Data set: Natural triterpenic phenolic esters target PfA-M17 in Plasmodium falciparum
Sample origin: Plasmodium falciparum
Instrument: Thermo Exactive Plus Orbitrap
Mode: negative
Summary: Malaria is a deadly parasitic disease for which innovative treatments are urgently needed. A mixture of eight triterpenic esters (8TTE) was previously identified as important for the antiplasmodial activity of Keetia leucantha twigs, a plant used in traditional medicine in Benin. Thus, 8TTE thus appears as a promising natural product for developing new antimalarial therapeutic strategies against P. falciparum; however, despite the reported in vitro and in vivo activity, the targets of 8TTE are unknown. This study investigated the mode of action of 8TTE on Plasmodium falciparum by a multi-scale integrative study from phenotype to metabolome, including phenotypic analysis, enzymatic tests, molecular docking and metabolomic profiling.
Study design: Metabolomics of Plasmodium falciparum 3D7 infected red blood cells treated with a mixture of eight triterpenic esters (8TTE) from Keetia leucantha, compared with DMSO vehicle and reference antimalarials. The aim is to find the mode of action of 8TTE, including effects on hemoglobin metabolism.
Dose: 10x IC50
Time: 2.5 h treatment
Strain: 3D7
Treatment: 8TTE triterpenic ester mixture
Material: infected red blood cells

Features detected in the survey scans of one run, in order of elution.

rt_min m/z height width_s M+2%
7.48 94.925 4.8e5 7 -
7.53 289.031 5.7e5 5 -
7.55 87.044 4.0e6 2 -
7.56 229.010 6.8e5 6 -
7.56 146.045 5.9e5 2 -
7.57 96.969 4.1e6 3 -
7.57 132.946 2.2e6 2 -
7.58 87.044 3.8e6 7 -
7.58 259.021 5.2e5 5 -
7.59 87.044 3.9e6 2 -
7.59 146.045 1.8e6 5 1
7.61 226.144 4.8e5 4 -
7.62 87.044 3.7e6 2 -
7.63 195.810 8.0e5 5 -
7.65 132.946 1.6e6 4 -
7.65 92.927 5.3e5 2 -
7.67 92.927 5.0e5 4 -
7.68 197.807 9.8e5 4 -
7.69 87.044 3.8e6 4 -
7.70 260.153 2.4e6 13 1
7.73 134.943 4.6e5 4 -
7.74 199.804 5.9e5 7 -
7.75 96.969 2.6e6 4 -
7.78 125.000 3.4e6 3 35
7.78 197.807 3.1e6 4 50
7.78 90.027 2.9e6 3 -
7.78 195.810 2.4e6 3 -
7.78 157.024 1.5e6 7 -
7.78 134.894 1.2e6 2 -
7.78 203.066 3.9e5 5 -
7.79 194.945 1.4e6 16 -
7.79 146.982 1.2e6 4 35
7.79 187.000 9.7e5 3 -
7.79 268.982 9.5e5 6 -
7.79 92.927 9.3e5 8 -
7.79 134.943 8.2e5 21 -
7.79 179.055 4.3e5 3 -
7.79 176.935 4.3e5 16 -
7.79 206.982 4.1e5 7 -
7.79 201.037 4.0e5 3 -
7.80 90.027 1.9e6 2 -
7.80 204.091 8.7e5 12 -
7.80 164.011 8.3e5 2 -
7.80 129.038 7.6e5 2 -
7.80 122.975 5.7e5 10 -
7.81 132.945 2.4e6 10 -
7.81 155.001 2.1e6 7 5
7.81 103.039 1.4e6 4 -
7.81 94.980 9.6e5 4 -
7.82 144.029 1.4e6 2 -
7.83 126.019 2.7e6 4 -
7.83 134.894 1.1e6 14 -
7.86 257.076 8.7e5 4 -
7.87 226.011 1.7e6 5 -
7.87 210.037 8.7e5 5 -
7.88 126.019 2.8e6 4 9
7.88 185.993 1.2e6 5 33
7.89 155.001 1.9e6 9 -
7.89 119.034 1.2e6 15 -
7.89 325.113 7.2e5 7 -
7.90 103.040 2.7e6 2 -
7.90 128.037 6.5e5 6 -
7.91 250.156 5.1e5 37 -
7.91 154.927 1.6e6 11 -
7.91 92.927 1.3e6 9 -
7.92 216.927 3.8e5 31 -
7.93 218.088 2.0e6 31 -
7.93 116.972 1.6e6 8 -
7.94 216.091 3.0e6 38 -
7.95 156.924 7.0e5 57 -
7.97 92.927 1.6e6 7 -
7.98 154.927 2.1e6 47 -
7.99 265.167 7.9e5 53 -
7.99 287.050 4.7e5 5 -
7.99 159.102 3.8e5 79 -
8.00 321.230 8.8e5 37 -
8.00 284.154 8.5e5 44 -
8.00 286.151 5.7e5 44 27
8.00 252.172 5.2e5 43 -
8.00 272.154 3.8e5 41 -
8.04 147.029 7.5e5 5 -
8.05 334.032 1.1e6 7 -
8.05 246.976 4.2e5 7 -
8.06 267.064 1.2e6 12 6
8.06 211.000 5.2e5 7 -
8.07 229.010 3.3e6 16 2
8.09 110.985 1.5e6 4 -
8.11 116.928 6.1e5 69 -
8.11 168.943 4.2e5 7 -
8.14 116.972 2.0e6 2 -
8.14 94.924 1.0e6 25 -
8.14 325.114 5.7e5 9 -
8.23 247.092 2.8e6 5 1
8.23 116.972 2.3e6 9 -
8.23 195.042 2.0e6 69 -
8.23 92.927 1.7e6 11 -
8.23 94.925 1.1e6 21 -
8.23 197.039 6.7e5 68 -
8.30 92.927 1.7e6 5 -
8.30 251.069 4.2e5 5 -
8.31 118.969 8.3e5 63 -
8.31 213.070 8.0e5 64 -
8.32 196.091 6.2e5 57 -
8.33 211.073 2.4e6 64 -
8.35 217.082 8.2e5 6 -
8.35 133.050 5.8e5 7 -
8.37 203.081 4.3e6 4 -
8.38 114.895 9.1e5 5 -
8.38 116.893 8.3e5 5 -
8.38 239.058 8.0e5 6 33
8.44 116.972 2.2e6 18 -
8.45 194.094 1.8e6 58 -
8.46 127.001 1.4e6 30 -
8.46 160.998 1.3e6 50 33
8.46 328.057 4.8e5 6 -
8.46 155.032 4.0e5 14 -
8.48 289.031 8.0e5 18 -
8.48 160.061 5.5e5 6 -
8.49 259.021 1.6e6 12 -
8.52 89.024 2.4e6 7 -
8.58 219.086 1.8e6 18 -
8.60 89.024 2.4e6 8 -
8.64 267.064 4.5e5 9 -
8.69 89.024 2.4e6 9 -
8.69 178.972 2.1e6 62 -
8.69 217.002 2.0e6 65 2
8.69 127.001 1.7e6 30 -
8.69 171.026 1.0e6 43 -
8.69 237.090 4.6e5 64 -
8.69 305.021 4.5e5 35 -
8.69 158.081 4.1e5 41 -
8.70 184.000 2.4e6 19 -
8.72 100.040 8.9e5 29 -
8.78 169.047 9.8e5 26 -
8.79 158.118 2.3e6 21 -
8.80 201.024 9.5e5 66 14
8.81 223.019 3.5e6 44 1
8.81 185.042 2.9e6 38 -
8.81 156.990 1.1e6 63 -
8.81 142.019 1.0e6 61 -
8.81 228.159 3.9e5 67 -
8.86 89.024 2.1e6 9 -
8.86 169.047 1.1e6 8 -
8.86 229.010 3.9e5 12 -
8.86 130.087 3.8e5 65 -
8.87 130.050 1.2e6 7 -
8.87 217.107 8.4e5 37 -
8.90 159.065 1.0e6 35 -
8.90 230.175 4.3e5 27 -
8.92 158.118 2.6e6 10 -
8.92 219.086 2.4e6 24 1
8.92 200.164 1.8e6 15 -
8.92 181.008 1.1e6 27 10
8.92 99.006 9.2e5 29 -
8.92 235.117 7.7e5 39 -
8.92 216.159 5.2e5 42 -
8.93 218.138 3.5e6 38 -
8.93 214.180 1.5e6 21 -
8.93 155.032 6.4e5 18 -
8.93 113.021 4.3e5 25 -
8.93 87.008 4.1e5 17 -
8.95 143.990 1.0e6 2 -
8.97 146.965 3.4e6 2 -
8.98 96.969 2.1e6 3 -
8.98 97.965 8.0e5 3 -
8.98 119.946 7.5e5 4 -
8.98 181.946 4.7e5 5 -
8.99 124.983 3.3e6 2 -
8.99 188.016 1.4e6 4 -
8.99 225.993 4.0e5 6 -
9.00 143.991 3.3e6 2 1
9.04 159.964 6.5e5 6 -
9.05 143.991 2.0e6 2 -
9.05 161.913 4.2e5 10 -
9.05 254.134 4.1e5 7 -
9.10 155.009 5.7e5 7 -
9.12 143.991 3.0e6 7 -
9.13 96.969 1.5e6 2 -
9.13 188.016 1.4e6 5 -
9.14 119.946 5.0e5 6 -
9.15 103.039 4.3e6 2 -
9.19 249.054 3.3e6 3 -
9.19 219.086 2.3e6 5 -
9.19 100.040 1.0e6 7 -
9.20 181.008 1.2e6 5 -
9.21 158.118 3.7e6 5 -
9.21 87.008 9.3e5 5 -
9.23 249.054 3.5e6 5 9
9.23 171.026 6.6e5 20 -
9.23 259.021 5.9e5 15 -
9.24 89.024 1.4e6 16 -
9.24 155.001 1.1e6 22 -
9.24 159.065 1.1e6 24 -
9.24 195.042 7.1e5 18 -
9.25 116.972 7.5e5 18 -
9.25 160.998 4.9e5 18 -
9.26 96.969 3.1e6 14 -
9.26 217.002 1.7e6 24 -
9.26 178.972 1.5e6 18 -
9.26 87.008 1.2e6 3 -
